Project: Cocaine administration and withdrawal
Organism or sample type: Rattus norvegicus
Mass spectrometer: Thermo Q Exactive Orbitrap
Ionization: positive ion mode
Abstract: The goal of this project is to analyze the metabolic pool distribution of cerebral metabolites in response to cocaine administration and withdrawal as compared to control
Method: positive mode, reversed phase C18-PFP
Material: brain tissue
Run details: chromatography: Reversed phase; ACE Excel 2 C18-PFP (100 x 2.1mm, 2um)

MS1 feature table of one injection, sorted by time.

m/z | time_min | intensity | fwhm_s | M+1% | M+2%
396.3 | 5.35 | 3.0e4 | 4 | - | -
352.3 | 5.35 | 3.0e4 | 4 | - | -
295.3 | 5.36 | 6.9e4 | 4 | - | -
309.2 | 5.36 | 4.8e4 | 3 | - | -
316.2 | 5.36 | 3.9e4 | 2 | - | -
304.1 | 5.36 | 1.3e5 | 2 | 29 | -
312.3 | 5.36 | 6.4e4 | 2 | - | -
361.2 | 5.36 | 4.5e4 | 5 | - | -
620.3 | 5.36 | 4.2e4 | 2 | - | -
287.2 | 5.36 | 4.0e4 | 5 | - | -
400.2 | 5.36 | 3.8e4 | 3 | - | -
317.2 | 5.36 | 3.8e4 | 5 | - | -
607.7 | 5.36 | 3.6e4 | 3 | - | -
356.3 | 5.36 | 3.1e4 | 3 | - | -
576.5 | 5.36 | 3.1e4 | 3 | - | -
444.2 | 5.37 | 6.1e4 | 5 | - | -
405.4 | 5.37 | 5.2e4 | 3 | 40 | -
532.5 | 5.37 | 3.9e4 | 3 | - | -
488.3 | 5.37 | 3.9e4 | 3 | - | -
644.1 | 5.37 | 3.2e4 | 3 | - | -
615.5 | 5.37 | 3.0e4 | 2 | - | -
542.4 | 5.38 | 1.4e5 | 2 | 34 | -
637.4 | 5.38 | 6.0e4 | 10 | - | -
237.2 | 5.38 | 4.5e4 | 3 | - | -
535.3 | 5.39 | 1.3e5 | 2 | - | -
533.3 | 5.39 | 1.1e5 | 2 | - | -
497.2 | 5.39 | 1.0e5 | 2 | - | -
522.1 | 5.39 | 9.0e4 | 2 | - | -
254.1 | 5.39 | 8.7e4 | 2 | - | -
245.2 | 5.39 | 6.8e4 | 2 | - | -
289.1 | 5.39 | 6.7e4 | 2 | - | -
471.4 | 5.39 | 5.6e4 | 2 | - | -
564.3 | 5.39 | 5.3e4 | 4 | - | -
255.1 | 5.39 | 4.9e4 | 3 | - | -
501.4 | 5.39 | 4.8e4 | 3 | - | -
537.4 | 5.39 | 4.8e4 | 3 | - | -
439.6 | 5.39 | 4.7e4 | 2 | - | -
246.3 | 5.39 | 3.8e4 | 2 | - | -
461.3 | 5.39 | 3.8e4 | 2 | - | -
253.2 | 5.39 | 3.6e4 | 2 | - | -
540.5 | 5.39 | 3.3e4 | 5 | - | -
460.4 | 5.39 | 3.0e4 | 6 | - | -
236.3 | 5.39 | 1.4e5 | 2 | - | -
244.3 | 5.39 | 9.3e4 | 2 | - | -
228.3 | 5.39 | 7.1e4 | 2 | - | -
471.0 | 5.39 | 4.7e4 | 4 | - | -
517.5 | 5.39 | 4.0e4 | 3 | - | -
548.3 | 5.39 | 3.3e4 | 4 | - | -
470.0 | 5.39 | 3.3e4 | 8 | - | -
464.4 | 5.40 | 4.5e4 | 4 | - | -
518.4 | 5.40 | 3.9e4 | 3 | - | -
909.3 | 5.40 | 3.5e4 | 17 | - | -
536.3 | 5.40 | 4.7e4 | 4 | - | -
476.2 | 5.40 | 3.7e4 | 2 | - | -
614.2 | 5.40 | 3.6e4 | 10 | - | -
266.2 | 5.40 | 3.3e4 | 3 | - | -
638.2 | 5.42 | 1.4e5 | 5 | - | -
368.3 | 5.42 | 7.4e4 | 2 | - | -
373.3 | 5.42 | 5.2e4 | 2 | - | -
196.3 | 5.42 | 4.0e4 | 4 | - | -
665.5 | 5.42 | 3.8e4 | 3 | - | -
302.1 | 5.42 | 3.3e4 | 5 | - | -
494.4 | 5.43 | 1.2e5 | 2 | 38 | -
378.3 | 5.43 | 5.8e4 | 6 | - | -
516.3 | 5.43 | 5.5e4 | 2 | - | -
288.6 | 5.43 | 5.5e4 | 4 | - | -
257.0 | 5.43 | 4.5e4 | 5 | - | -
103.3 | 5.43 | 3.5e4 | 5 | - | -
474.3 | 5.43 | 2.9e4 | 3 | - | -
714.2 | 5.44 | 1.2e5 | 2 | 37 | -
318.2 | 5.44 | 9.4e4 | 4 | 35 | -
689.4 | 5.44 | 6.8e4 | 5 | - | -
719.6 | 5.44 | 5.7e4 | 2 | - | -
187.1 | 5.44 | 3.6e4 | 6 | - | -
645.5 | 5.44 | 3.4e4 | 3 | - | -
323.3 | 5.44 | 3.3e4 | 6 | - | -
426.3 | 5.44 | 3.2e4 | 8 | - | -
718.5 | 5.44 | 3.1e4 | 5 | - | -
191.2 | 5.44 | 4.4e4 | 5 | - | -
630.4 | 5.44 | 4.0e4 | 3 | 55 | -
674.0 | 5.44 | 3.2e4 | 7 | - | -
379.3 | 5.44 | 3.0e4 | 5 | - | -
639.3 | 5.45 | 1.2e5 | 4 | 61 | -
544.4 | 5.45 | 1.0e5 | 2 | 33 | -
634.3 | 5.45 | 9.5e4 | 2 | 54 | -
678.4 | 5.45 | 6.6e4 | 2 | - | -
591.4 | 5.45 | 6.1e4 | 4 | 47 | -
679.6 | 5.45 | 5.6e4 | 3 | 45 | -
586.4 | 5.45 | 5.0e4 | 3 | 44 | -
722.4 | 5.45 | 4.8e4 | 3 | 67 | -
683.5 | 5.45 | 4.6e4 | 3 | 56 | -
596.4 | 5.45 | 4.0e4 | 6 | - | -
546.4 | 5.46 | 9.1e4 | 2 | 56 | -
590.4 | 5.46 | 7.6e4 | 2 | - | -
503.4 | 5.46 | 7.0e4 | 2 | - | -
551.4 | 5.46 | 5.9e4 | 2 | - | -
415.4 | 5.46 | 4.9e4 | 2 | - | -
498.4 | 5.46 | 4.7e4 | 2 | - | -
459.4 | 5.46 | 4.6e4 | 5 | - | -
454.3 | 5.46 | 4.2e4 | 3 | - | -
515.7 | 5.46 | 3.7e4 | 3 | - | -
552.4 | 5.46 | 3.7e4 | 4 | - | -
327.3 | 5.46 | 3.6e4 | 3 | - | -
410.3 | 5.46 | 3.3e4 | 3 | - | -
690.4 | 5.46 | 3.3e4 | 4 | - | -
239.2 | 5.46 | 3.0e4 | 4 | - | -
502.3 | 5.46 | 1.0e5 | 2 | - | -
458.3 | 5.46 | 8.5e4 | 2 | - | -
419.5 | 5.46 | 8.4e4 | 2 | - | -
186.1 | 5.46 | 8.2e4 | 5 | - | -
463.4 | 5.46 | 7.4e4 | 2 | - | -
414.3 | 5.46 | 6.0e4 | 2 | - | -
641.4 | 5.46 | 4.2e4 | 5 | - | -
513.5 | 5.46 | 3.9e4 | 3 | - | -
278.1 | 5.46 | 3.2e4 | 3 | - | -
279.2 | 5.46 | 3.1e4 | 5 | - | -
478.3 | 5.47 | 1.1e5 | 2 | 41 | -
520.4 | 5.47 | 9.7e4 | 2 | - | -
377.3 | 5.47 | 7.0e4 | 2 | - | -
613.5 | 5.47 | 5.8e4 | 13 | - | -
500.4 | 5.47 | 4.9e4 | 2 | - | -
543.5 | 5.48 | 4.7e4 | 3 | - | -
620.5 | 5.48 | 3.5e4 | 2 | - | -
511.7 | 5.48 | 3.4e4 | 10 | - | -
280.3 | 5.48 | 1.4e5 | 2 | - | -
605.7 | 5.48 | 1.4e5 | 2 | - | -
272.3 | 5.48 | 1.3e5 | 2 | - | -
264.4 | 5.48 | 1.1e5 | 2 | - | -
282.7 | 5.48 | 8.8e4 | 7 | - | -
594.1 | 5.48 | 8.4e4 | 2 | - | -
569.2 | 5.48 | 7.5e4 | 2 | 43 | 26
533.2 | 5.48 | 5.0e4 | 2 | - | -
265.1 | 5.48 | 4.8e4 | 2 | - | -
289.1 | 5.48 | 4.4e4 | 3 | - | -
882.0 | 5.48 | 3.3e4 | 9 | - | -
607.3 | 5.49 | 6.9e4 | 3 | - | -
469.4 | 5.49 | 5.5e4 | 3 | - | -
273.3 | 5.49 | 5.1e4 | 3 | - | -
375.3 | 5.50 | 1.2e5 | 2 | 36 | -
353.4 | 5.50 | 4.8e4 | 2 | - | -
294.2 | 5.51 | 4.6e4 | 3 | - | -
443.5 | 5.51 | 3.3e4 | 10 | - | -
385.3 | 5.52 | 3.4e4 | 2 | - | -
526.3 | 5.52 | 3.0e4 | 6 | - | -
661.4 | 5.53 | 5.7e4 | 4 | 55 | -
665.4 | 5.53 | 3.6e4 | 8 | - | -
642.2 | 5.53 | 1.3e5 | 3 | 61 | -
351.3 | 5.53 | 7.7e4 | 2 | - | -
333.2 | 5.53 | 4.8e4 | 3 | - | -
329.2 | 5.53 | 3.5e4 | 3 | - | -
496.4 | 5.54 | 1.0e5 | 2 | 43 | -
679.9 | 5.54 | 6.8e4 | 3 | 56 | -
420.2 | 5.54 | 6.1e4 | 2 | 35 | -
663.4 | 5.54 | 5.6e4 | 5 | 68 | -
425.4 | 5.54 | 4.0e4 | 4 | - | -
495.6 | 5.54 | 3.4e4 | 3 | - | -
167.1 | 5.55 | 9.1e4 | 4 | - | -
337.3 | 5.55 | 4.0e4 | 3 | - | -
292.2 | 5.55 | 3.7e4 | 2 | - | -
614.0 | 5.55 | 3.7e4 | 4 | - | -
332.1 | 5.55 | 1.0e5 | 3 | - | -
330.1 | 5.55 | 7.8e4 | 3 | - | -
315.0 | 5.55 | 7.3e4 | 3 | - | -
297.3 | 5.55 | 3.8e4 | 3 | - | -
380.3 | 5.55 | 3.7e4 | 3 | - | -
379.4 | 5.56 | 6.8e4 | 3 | - | -
680.3 | 5.56 | 6.7e4 | 3 | - | -
160.4 | 5.56 | 4.0e4 | 7 | - | -
268.7 | 5.56 | 3.4e4 | 3 | - | -
641.4 | 5.57 | 6.7e4 | 2 | - | -
677.8 | 5.57 | 6.6e4 | 3 | - | -
544.4 | 5.57 | 5.9e4 | 2 | - | -
318.2 | 5.57 | 5.2e4 | 2 | - | -
667.2 | 5.57 | 3.8e4 | 7 | - | -
615.5 | 5.57 | 3.4e4 | 3 | - | -
644.5 | 5.57 | 3.3e4 | 11 | - | -
636.2 | 5.58 | 1.2e5 | 2 | 61 | -
308.5 | 5.58 | 1.1e5 | 2 | - | -
502.3 | 5.58 | 1.1e5 | 2 | 43 | -
317.3 | 5.58 | 8.4e4 | 2 | - | -
303.2 | 5.58 | 6.4e4 | 2 | 35 | -
316.2 | 5.58 | 6.2e4 | 2 | - | -
679.1 | 5.58 | 4.7e4 | 3 | - | -
357.3 | 5.58 | 3.6e4 | 2 | - | -
459.1 | 5.58 | 3.6e4 | 1 | - | -
662.6 | 5.58 | 3.4e4 | 5 | - | -
959.0 | 5.58 | 3.2e4 | 2 | 94 | -
377.4 | 5.58 | 1.1e5 | 3 | - | -
300.4 | 5.58 | 9.4e4 | 3 | - | -
388.5 | 5.58 | 3.0e4 | 9 | - | -
639.1 | 5.59 | 7.2e4 | 8 | - | -
355.4 | 5.59 | 4.4e4 | 7 | - | -
422.2 | 5.60 | 9.4e4 | 2 | 25 | -
296.2 | 5.60 | 1.0e5 | 2 | - | -
335.3 | 5.60 | 7.7e4 | 2 | - | -
301.3 | 5.60 | 7.5e4 | 3 | 32 | -
427.5 | 5.60 | 6.2e4 | 4 | - | -
333.2 | 5.60 | 4.7e4 | 3 | - | -
279.3 | 5.60 | 4.0e4 | 4 | - | -
364.2 | 5.60 | 3.2e4 | 5 | - | -
